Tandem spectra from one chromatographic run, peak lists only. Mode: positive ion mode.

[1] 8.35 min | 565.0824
MZ: [116.967,195.036,210.913,268.949,294.996,310.996,329.009,353.035,371.053,565.078]
RelativeIntensity: [39,221,13,17,12,44,129,43,999,84]

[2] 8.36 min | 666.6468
MZ: [59.062,264.273,265.271,282.269,282.280,300.280,311.293,337.276,340.293,367.323,367.383,369.349,472.979,590.588,630.630,631.527,631.562,648.567,648.623,649.304,649.561,666.641]
RelativeIntensity: [56,16,7,14,5,10,47,34,6,13,6,30,7,23,39,8,143,11,148,20,17,999]

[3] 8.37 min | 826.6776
MZ: [184.073,632.624,654.611,767.590,768.580,778.603,779.603,814.679,815.697,816.669,816.707,826.665]
RelativeIntensity: [260,10,104,10,22,179,18,9,782,19,51,999]

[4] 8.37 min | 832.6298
MZ: [184.072,363.354,385.273,448.361,627.509,649.505,649.525,666.607,691.597,773.498,774.584,774.629,778.590,778.624,814.690,815.685,815.727,816.701,824.643,826.681,827.664,827.695]
RelativeIntensity: [999,153,513,187,118,195,312,91,278,466,237,828,98,137,117,319,224,118,113,197,96,124]

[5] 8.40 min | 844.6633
MZ: [184.073,646.631,654.614,664.656,682.669,778.604,786.593,826.696,837.676,839.678,844.656]
RelativeIntensity: [131,12,51,54,58,50,999,22,44,10,591]

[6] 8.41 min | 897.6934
MZ: [184.073,654.612,778.608,837.677,838.596,839.666,845.659,846.172,897.691]
RelativeIntensity: [10,37,136,999,12,28,28,10,247]

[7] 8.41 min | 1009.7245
MZ: [184.073,815.697,1009.722]
RelativeIntensity: [120,999,206]

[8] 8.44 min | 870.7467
MZ: [59.063,184.073,264.270,614.622,632.629,650.644,794.679,812.611,812.684,815.690,837.677,838.686,852.710,870.745]
RelativeIntensity: [22,22,18,14,56,10,116,113,34,8,11,13,7,999]

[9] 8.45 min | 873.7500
MZ: [184.074,797.691,815.696,873.745]
RelativeIntensity: [151,10,999,133]

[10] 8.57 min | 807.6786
MZ: [59.064,184.073,185.077,385.265,430.345,431.344,493.424,624.507,624.557,624.600,645.532,747.539,747.586,747.607,748.490,748.523,748.551,748.571,790.531,790.654,804.973,807.677]
RelativeIntensity: [50,218,16,29,12,25,13,67,41,24,20,30,60,32,55,15,45,21,14,14,31,999]

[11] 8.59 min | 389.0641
MZ: [116.968,134.978,152.988,195.036,329.007,371.053,389.065]
RelativeIntensity: [280,39,20,999,14,183,57]

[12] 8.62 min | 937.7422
MZ: [59.063,184.074,743.552,779.594,793.628,837.677,839.676,852.696,852.739,875.630,877.627,877.658,878.693,879.698,934.768,934.792,937.741]
RelativeIntensity: [28,61,17,10,15,10,36,36,11,14,11,11,46,759,8,11,999]

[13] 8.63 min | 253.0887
MZ: [59.064,88.938,114.954,116.969,134.980,152.991,195.037,253.092]
RelativeIntensity: [368,21,15,622,62,31,999,104]

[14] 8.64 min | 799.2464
MZ: [59.062,184.073,217.018,393.030,411.047,587.056,605.074,636.592,658.585,658.623,670.609,739.488,747.123,760.580,781.089,782.549,796.726,799.250]
RelativeIntensity: [105,85,234,9,406,11,118,9,7,5,57,7,7,42,24,9,6,999]

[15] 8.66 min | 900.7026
MZ: [59.063,184.074,195.036,253.088,684.619,695.630,706.680,717.613,793.543,841.610,842.656,865.695,883.669]
RelativeIntensity: [64,35,279,838,34,84,184,193,33,999,57,36,43]

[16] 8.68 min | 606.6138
MZ: [266.283,268.290,280.113,284.295,340.354,340.375,509.407,578.655,588.606,589.386,604.669,606.611]
RelativeIntensity: [223,6,17,32,69,21,8,133,237,11,11,999]

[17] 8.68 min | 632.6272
MZ: [262.254,263.261,266.284,268.300,284.295,331.336,366.379,614.618,632.628]
RelativeIntensity: [8,5,134,24,27,5,21,211,999]

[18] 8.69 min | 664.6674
MZ: [59.062,59.072,262.250,264.268,266.276,267.281,278.281,279.289,280.288,296.294,298.298,339.283,606.621,608.394,628.601,628.639,629.527,629.542,646.637,647.539,647.672,664.668]
RelativeIntensity: [112,24,46,30,38,23,98,142,71,40,32,22,23,70,35,59,60,28,706,150,143,999]

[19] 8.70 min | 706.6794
MZ: [59.063,262.252,333.283,339.280,385.345,407.310,547.453,601.520,630.608,630.637,648.627,671.557,671.607,689.575,689.590,704.422,706.682]
RelativeIntensity: [102,11,11,14,18,8,8,6,36,8,17,23,6,9,5,14,999]

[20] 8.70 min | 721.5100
MZ: [59.063,184.070,564.447,579.538,580.540,645.641,721.504]
RelativeIntensity: [93,27,8,32,183,9,999]

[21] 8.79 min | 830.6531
MZ: [116.969,184.073,185.076,195.036,618.620,812.698]
RelativeIntensity: [60,883,111,999,26,45]

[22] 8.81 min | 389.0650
MZ: [116.968,134.978,152.988,195.036,329.004,371.053,389.064]
RelativeIntensity: [264,41,20,999,15,189,66]

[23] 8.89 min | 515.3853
MZ: [59.063,59.075,100.114,129.056,195.040,237.086,321.205,515.383]
RelativeIntensity: [198,65,169,48,295,325,38,999]

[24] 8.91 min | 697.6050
MZ: [59.065,253.265,264.264,264.283,265.269,266.277,283.280,293.210,369.343,370.361,580.534,582.529,616.610,621.626,633.619,633.640,634.634,652.651,680.428,680.557,680.583,697.601]
RelativeIntensity: [359,33,54,33,50,45,46,35,26,191,66,74,85,51,35,78,768,345,72,36,36,999]

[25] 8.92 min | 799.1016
MZ: [184.073,217.017,393.033,411.046,587.024,587.058,587.087,605.072,695.603,799.095]
RelativeIntensity: [36,524,26,999,15,81,11,346,12,108]

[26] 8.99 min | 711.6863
MZ: [59.063,60.066,264.268,384.383,441.369,517.399,614.601,630.629,632.624,632.642,635.620,635.641,635.681,650.643,653.629,658.419,670.236]
RelativeIntensity: [999,138,264,60,48,70,127,174,370,525,78,103,58,457,66,59,106]

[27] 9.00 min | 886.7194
MZ: [116.969,184.073,195.036,237.083,253.088,575.500,589.477,599.484,599.508,672.620,673.638,706.709,724.706,724.725,826.659,826.671,828.653,828.681,828.708,851.706,869.741,886.728]
RelativeIntensity: [17,16,177,801,72,43,125,22,41,58,18,36,45,90,16,23,20,17,23,310,64,999]

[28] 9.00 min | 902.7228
MZ: [59.064,116.969,184.074,195.036,253.088,603.515,634.641,672.629,708.692,719.613,719.647,843.614,844.685]
RelativeIntensity: [71,11,33,220,999,14,10,10,152,11,19,71,41]

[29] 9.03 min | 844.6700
MZ: [116.968,134.979,184.073,195.036,632.631,650.642,784.595,786.595,844.672]
RelativeIntensity: [39,7,63,715,39,12,7,102,999]

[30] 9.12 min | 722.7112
MZ: [59.063,161.131,278.285,367.333,369.350,646.649,664.651,671.568,686.650,704.690,705.498,722.710]
RelativeIntensity: [133,6,7,6,171,44,10,17,8,38,20,999]

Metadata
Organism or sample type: Homo sapiens
Sample: treatment: aromatase inhibitor therapy; method: positive mode; material: serum; time: 3 months; clinical group: no significant arthralgia, stayed on therapy
Project: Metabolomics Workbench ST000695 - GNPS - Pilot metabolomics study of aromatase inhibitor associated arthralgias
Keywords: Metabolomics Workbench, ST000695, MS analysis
